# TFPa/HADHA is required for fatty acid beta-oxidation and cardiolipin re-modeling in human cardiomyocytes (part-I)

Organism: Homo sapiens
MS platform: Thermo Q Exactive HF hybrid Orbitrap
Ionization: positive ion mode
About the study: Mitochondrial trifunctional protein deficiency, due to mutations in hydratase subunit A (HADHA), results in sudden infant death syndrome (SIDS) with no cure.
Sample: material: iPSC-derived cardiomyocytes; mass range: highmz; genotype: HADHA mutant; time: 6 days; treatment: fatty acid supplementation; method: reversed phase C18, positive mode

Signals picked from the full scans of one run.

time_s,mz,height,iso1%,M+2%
299,1589.6346,9.5e4,-,-
299,1211.8094,5.8e4,-,-
299,1530.0482,3.6e5,-,-
299,1478.1207,3.4e5,86,-
299,1947.8825,2.7e5,83,97
299,1939.3863,2.6e5,-,-
299,1938.8685,2.5e5,76,81
299,1644.1030,2.5e5,-,-
299,1964.8726,2.3e5,105,-
299,1969.3942,2.2e5,53,-
299,1963.3777,2.1e5,-,-
299,1606.5988,2.0e5,-,-
299,1972.3856,2.0e5,91,-
299,1936.3880,2.0e5,-,-
299,1946.3837,2.0e5,-,-
299,1584.5842,1.9e5,68,-
299,1927.3854,1.9e5,98,-
299,1973.8810,1.9e5,-,-
299,1950.8834,1.8e5,96,-
299,1987.3632,1.7e5,70,-
299,1613.0997,1.7e5,-,-
299,1958.8789,1.7e5,166,-
299,1989.8626,1.6e5,65,61
299,1617.0782,1.5e5,-,-
299,1465.1005,1.4e5,-,-
299,1953.8701,1.4e5,129,-
299,1628.6081,1.4e5,-,-
299,1609.5850,1.3e5,-,-
299,1987.8720,1.3e5,-,-
299,1921.3594,1.2e5,85,-
299,1220.3098,1.1e5,-,-
299,1641.1600,1.1e5,-,-
299,1611.0968,1.1e5,-,-
299,1613.5942,1.1e5,102,-
299,1617.5994,1.1e5,118,-
299,1571.5811,1.1e5,-,-
299,1919.8414,1.1e5,-,-
299,1672.1443,1.1e5,-,-
299,1587.6033,1.1e5,-,-
299,1915.8673,1.0e5,-,-
299,1631.5822,1.0e5,-,-
299,1998.3735,9.7e4,113,-
299,1611.5904,9.4e4,-,-
300,1595.6055,3.0e5,-,-
300,1546.5866,2.2e5,-,-
300,1949.3900,2.1e5,124,-
300,1975.8924,1.6e5,-,-
300,1576.5950,1.6e5,-,-
300,1983.4121,1.5e5,-,-
300,1969.9038,1.5e5,101,-
300,1919.3658,1.4e5,-,-
300,1967.8652,1.2e5,-,-
300,1984.8916,1.2e5,129,-
300,1200.3647,1.2e5,-,-
300,1984.3643,1.0e5,154,-
300,1431.0231,9.1e4,-,-
300,1540.5943,5.0e4,-,-
300,1592.6233,1.7e5,148,-
300,1210.8566,1.5e5,-,-
300,1494.0528,1.4e5,78,-
300,1967.3517,1.4e5,-,-
300,1982.9137,1.4e5,-,-
300,1649.0870,1.3e5,-,-
300,1990.3727,1.3e5,-,-
300,1974.3512,1.2e5,-,-
300,1574.5995,1.2e5,-,-
300,1460.0637,1.2e5,96,-
300,1227.3289,1.1e5,144,-
300,1979.3540,1.1e5,-,-
300,1977.8618,1.1e5,163,-
300,1452.1044,9.4e4,-,-
300,1234.3119,9.4e4,-,-
300,1993.3532,9.3e4,-,-
300,1643.0812,9.2e4,-,-
300,1204.8416,7.5e4,-,-
301,1582.6141,2.3e5,-,-
301,1559.5948,2.2e5,-,-
301,1952.8616,2.0e5,-,-
301,1651.0826,2.0e5,71,71
301,1232.8143,1.2e5,-,-
301,1931.3556,1.2e5,-,-
301,1988.8561,9.7e4,-,-
301,1549.5843,8.3e4,-,-
301,1237.3272,8.2e4,-,-
301,1534.5766,7.7e4,-,-
301,1642.0805,3.7e4,-,-
301,1629.0973,3.3e5,131,67
301,1975.8619,1.2e5,-,-
301,1649.1303,1.2e5,-,-
301,1917.8396,9.1e4,-,-
301,1629.5898,8.9e4,-,-
301,1634.1130,8.6e4,-,-
301,1640.5900,6.6e4,-,-
302,1695.1443,3.2e5,94,82
302,1669.1176,1.4e5,87,-
302,1717.1224,1.2e5,146,97
302,1480.1347,1.0e5,-,-
302,1598.5945,8.8e4,-,-
302,1529.1415,8.4e4,-,-
302,1621.5934,8.3e4,-,-
